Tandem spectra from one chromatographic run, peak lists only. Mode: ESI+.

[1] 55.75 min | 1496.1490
strong (>30%): 734.7382 735.7814 736.7684 760.7758 761.7658 762.7933
medium (5-30%): 748.7404 749.8226 774.9279 775.8330

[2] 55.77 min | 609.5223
strong (>30%): 279.3287 305.3562 591.6894
medium (5-30%): 201.1531 203.1880 269.2717 285.3012 287.3271 517.7372 535.7153

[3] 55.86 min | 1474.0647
strong (>30%): 724.6323 731.7089 742.9208 750.5961
medium (5-30%): 609.8083 720.9407 743.6741 946.0443 971.1416 973.0994

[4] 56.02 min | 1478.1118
strong (>30%): 718.9550 719.9332 735.8345 744.8408 745.8104 760.9133 761.8530
medium (5-30%): 734.8043 743.8090 759.8572

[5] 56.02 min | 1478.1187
strong (>30%): 718.7448 734.7399 735.8168 743.7822 744.8303 760.8391 761.8807
medium (5-30%): 736.8332 742.9333 1419.4973

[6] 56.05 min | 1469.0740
strong (>30%): 734.7095 735.7360
medium (5-30%): 748.7512 749.8279 918.8789 1410.3422
weak (<5%): 706.8231 736.5432 884.8324 917.9807

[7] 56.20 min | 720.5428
strong (>30%): 184.0732 579.5260
medium (5-30%): 577.5191 578.5214
weak (<5%): 95.0853 185.0765 239.2367 240.2399 265.2523 266.2556

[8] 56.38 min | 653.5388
strong (>30%): 341.4182 342.4178 343.4031
medium (5-30%): 157.0933 169.0933 171.0962 185.1539 197.1297 199.1811 267.2982

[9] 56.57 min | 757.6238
strong (>30%): 184.0219
medium (5-30%): 616.6529 697.6635 739.7769
weak (<5%): 184.8884 502.4616 615.7167 633.6647 698.6716

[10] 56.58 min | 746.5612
strong (>30%): 184.0105 605.6525
medium (5-30%): 184.9438 604.6686 703.6682 728.7434
weak (<5%): 386.3522 468.3920 603.8281 727.9615

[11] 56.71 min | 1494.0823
strong (>30%): 734.7183 735.7363 760.7222 761.8272
medium (5-30%): 748.7858 749.8182 774.8035 917.8816 943.6750 1436.3431

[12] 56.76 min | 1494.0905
strong (>30%): 734.6973 760.7629
medium (5-30%): 627.7223 726.7291 748.8698 768.7760 774.8387 1435.2480
weak (<5%): 364.3536 943.7927

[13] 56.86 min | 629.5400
strong (>30%): 341.4239 342.4050
medium (5-30%): 270.2614 343.3752
weak (<5%): 203.1732 204.1888 269.2698 344.3299 395.3675 396.4077

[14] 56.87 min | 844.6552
strong (>30%): 183.9787 786.7287
medium (5-30%): 218.0737 578.4797 659.6310 703.6909
weak (<5%): 506.3920 526.4382 620.5783 826.9075

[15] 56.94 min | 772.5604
strong (>30%): 184.0414 629.7163 631.7106
medium (5-30%): 185.0400 186.1036 628.7858 630.7164 729.6542
weak (<5%): 198.0519 673.7985

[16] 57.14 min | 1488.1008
strong (>30%): 603.6382 744.7759
medium (5-30%): 744.1661 770.8420
weak (<5%): 604.5150 719.9229 768.7298 769.8516 1347.3915

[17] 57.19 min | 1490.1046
strong (>30%): 603.7375 604.7351 605.7682 744.7554 745.6741 746.7574
medium (5-30%): 742.7478 748.6926 756.7969 771.8722

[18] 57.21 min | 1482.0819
strong (>30%): 603.6338 719.6973 720.7520 734.6654 748.6623 761.7256 762.6844 763.8269
medium (5-30%): 718.8145 744.6072

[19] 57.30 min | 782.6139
strong (>30%): 184.0543 627.7068 641.7411
medium (5-30%): 723.6759
weak (<5%): 185.0284 341.3798 599.7027 722.8175 739.6644

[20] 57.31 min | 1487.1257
strong (>30%): 718.8440 719.7645 768.8303 769.8073
medium (5-30%): 720.8765 732.8517 733.8882 737.8673 767.8548 782.7268

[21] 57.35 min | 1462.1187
strong (>30%): 718.6909 719.7297 743.7444 744.8210
medium (5-30%): 611.6301 720.8552 733.0748 733.7703 742.8273 758.7378

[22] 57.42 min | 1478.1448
strong (>30%): 718.7299 719.7355 760.7271 761.7179
medium (5-30%): 732.7529 733.7578 774.7465 775.7248 943.7614 1420.2545

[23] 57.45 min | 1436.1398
strong (>30%): 718.7518 719.6852
medium (5-30%): 720.6664 732.7461 733.7374 901.8073 902.7926
weak (<5%): 734.7650 903.7960 1378.2489

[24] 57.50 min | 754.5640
strong (>30%): 184.0732 389.3040 390.3089 391.3119
medium (5-30%): 164.0081 267.2887 365.2657 591.5370 613.5179 711.4974

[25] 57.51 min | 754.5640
strong (>30%): 364.3411 365.3111 366.3147 390.3975 391.3706 736.7020
medium (5-30%): 184.0280 389.3725 613.6627 711.6088

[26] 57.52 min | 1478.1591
strong (>30%): 718.7177 760.7018
medium (5-30%): 732.7098 774.7198 943.8359 1419.2479
weak (<5%): 719.7439 734.7844 744.7474 901.7834

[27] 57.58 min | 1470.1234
strong (>30%): 718.9172 719.8474 720.8853 721.9271 734.7669 749.8860 750.8799 751.9017
medium (5-30%): 763.7087 934.9323

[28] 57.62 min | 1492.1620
strong (>30%): 718.6953 774.7412
medium (5-30%): 732.7303 744.7394 745.7281 746.7532 748.7389 788.7634 957.7926 1433.2300

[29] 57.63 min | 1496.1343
strong (>30%): 603.6390 720.7681 745.0192 748.9150 749.7991 752.9501 761.8805 775.9025 776.7524 1138.2743

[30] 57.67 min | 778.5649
strong (>30%): 386.3707 392.3764 393.3792 394.3758 760.7520
medium (5-30%): 184.0343 385.3781 387.3640 390.3802 759.7148

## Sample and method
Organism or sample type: Papio anubis
MS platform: LTQ Orbitrap Velos (Thermo Scientific)
Material: fetal cardiac tissue
Title: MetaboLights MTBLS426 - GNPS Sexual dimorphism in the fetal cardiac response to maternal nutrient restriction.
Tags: Papio anubis
